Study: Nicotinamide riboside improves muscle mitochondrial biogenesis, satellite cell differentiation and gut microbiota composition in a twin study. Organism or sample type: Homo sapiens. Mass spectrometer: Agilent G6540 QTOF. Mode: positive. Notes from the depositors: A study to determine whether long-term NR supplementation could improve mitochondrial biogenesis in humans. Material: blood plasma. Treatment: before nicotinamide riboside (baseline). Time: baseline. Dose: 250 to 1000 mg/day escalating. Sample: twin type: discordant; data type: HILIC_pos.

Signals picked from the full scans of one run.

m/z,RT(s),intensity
251.184,71,4.8e2
199.082,71,4.7e2
454.374,71,4.6e2
590.319,71,4.6e2
582.294,72,9.9e2
606.450,72,8.5e2
676.286,72,8.1e2
243.133,72,7.2e2
243.207,72,6.8e2
112.039,72,5.1e2
155.117,72,4.9e2
633.227,72,4.8e2
365.340,72,4.8e2
617.467,72,4.4e2
208.170,72,4.0e2
213.145,72,4.0e2
402.285,73,1.2e3
537.535,73,1.1e3
566.322,73,1.0e3
347.315,73,5.4e2
185.129,73,5.2e2
242.220,73,4.6e2
314.235,73,4.2e2
90.935,73,4.0e2
562.326,73,1.9e3
439.383,73,1.5e3
613.256,73,1.2e3
688.524,73,4.5e2
210.162,73,4.4e2
181.169,73,4.0e2
580.433,74,8.4e2
199.133,74,8.1e2
612.246,74,5.6e2
623.290,74,5.6e2
428.381,74,5.3e2
242.223,74,5.3e2
498.400,74,5.2e2
214.181,74,5.0e2
721.582,74,4.7e2
730.597,74,4.5e2
272.230,74,4.5e2
560.311,75,2.0e3
276.196,75,1.3e3
504.345,75,1.1e3
226.181,75,8.6e2
243.135,75,7.6e2
541.453,75,5.0e2
262.253,75,5.0e2
352.320,75,4.5e2
150.127,75,3.9e2
593.333,75,1.5e3
227.176,75,1.4e3
578.421,75,9.8e2
621.272,75,5.8e2
157.170,75,5.6e2
156.113,75,5.1e2
229.198,75,5.0e2
576.401,75,4.9e2
256.175,75,4.5e2
258.170,76,2.2e3
1000.678,76,1.0e3
719.570,76,9.5e2
279.161,76,7.8e2
596.371,76,1.2e3
598.386,76,9.1e2
122.054,76,9.0e2
598.320,76,8.9e2
717.554,76,8.9e2
609.231,76,8.2e2
143.120,76,8.2e2
203.065,76,6.3e2
1030.692,76,6.0e2
619.258,76,5.9e2
385.351,76,5.2e2
532.443,76,5.0e2
142.098,76,4.7e2
309.298,76,4.5e2
153.066,76,4.2e2
702.556,77,1.3e3
243.287,77,1.1e3
502.327,77,1.1e3
574.386,77,1.0e3
975.678,77,9.7e2
428.336,77,9.3e2
466.329,77,8.2e2
1279.918,77,6.0e2
158.081,77,5.3e2
1277.902,77,4.9e2
812.615,77,4.4e2
1037.657,78,1.6e3
566.454,78,1.6e3
590.454,78,1.2e3
595.259,78,1.0e3
574.318,78,7.6e2
351.330,78,5.9e2
601.260,78,4.8e2
128.082,78,1.2e3
1253.902,78,7.1e2
1080.563,78,5.5e2
282.280,78,4.5e2
422.348,78,4.4e2
440.386,78,4.3e2
585.229,79,1.1e3
266.223,79,7.5e2
152.071,79,6.2e2
541.447,79,4.8e2
688.518,79,4.6e2
691.539,79,4.5e2
289.293,79,4.5e2
283.176,79,4.1e2
1044.586,79,3.9e2
396.357,79,3.8e2
1061.656,79,1.1e3
582.295,80,1.1e3
562.423,80,5.5e2
562.326,81,1.9e3
590.379,81,8.4e2
623.289,81,6.6e2
210.159,81,5.0e2
172.120,81,1.6e3
136.048,81,1.2e3
72.045,82,7.4e2
541.452,82,6.6e2
87.092,82,6.1e2
231.144,82,5.2e2
506.360,82,2.2e3
534.356,82,7.2e2
302.197,82,6.0e2
537.404,82,4.2e2
672.292,83,1.3e3
292.049,83,8.2e2
1587.037,83,7.9e2
1055.710,83,5.5e2
139.050,83,5.4e2
151.062,83,4.4e2
1565.050,84,2.2e3
217.014,84,1.4e3
396.163,84,1.2e3
621.271,84,9.4e2
283.104,84,6.9e2
1096.613,84,6.3e2
339.290,84,6.2e2
175.988,84,5.8e2
1072.173,84,4.3e2
532.337,84,9.8e2
534.388,84,7.4e2
1585.016,84,7.3e2
1051.675,84,5.3e2
351.331,84,4.1e2
364.308,84,3.8e2
682.329,85,2.1e3
987.642,85,2.1e3
330.228,85,1.7e3
1104.604,85,1.6e3
582.259,85,5.6e2
271.166,85,4.4e2
1559.005,86,2.0e3
963.644,86,1.3e3
578.392,86,9.4e2
1054.631,86,9.3e2
1278.905,86,6.3e2
1080.602,86,1.2e3
1043.133,86,1.1e3
1053.627,86,8.2e2
671.322,86,5.8e2
1556.985,86,5.3e2
1069.591,86,4.5e2
534.801,86,4.5e2
104.107,87,1.2e3
1030.129,87,1.1e3
1532.988,87,8.8e2
226.158,87,8.3e2
599.443,87,6.5e2
1278.296,87,4.6e2
554.394,88,2.0e3
1508.987,88,1.6e3
1019.130,88,1.3e3
255.146,88,1.0e3
1266.295,88,5.3e2
200.140,88,5.1e2
782.456,88,4.4e2
1032.652,88,4.3e2
595.257,89,1.3e3
770.966,89,1.1e3
163.123,89,1.0e3
186.124,89,9.0e2
143.089,89,9.0e2
318.229,89,8.8e2
1484.992,89,7.5e2
770.463,89,6.6e2
1524.957,89,4.7e2
1035.637,89,4.6e2
1044.583,89,1.0e3
506.354,89,9.7e2
498.067,89,7.1e2
540.307,89,6.0e2
1253.904,89,5.7e2
675.538,89,4.9e2
256.175,89,4.3e2
1001.660,90,2.1e3
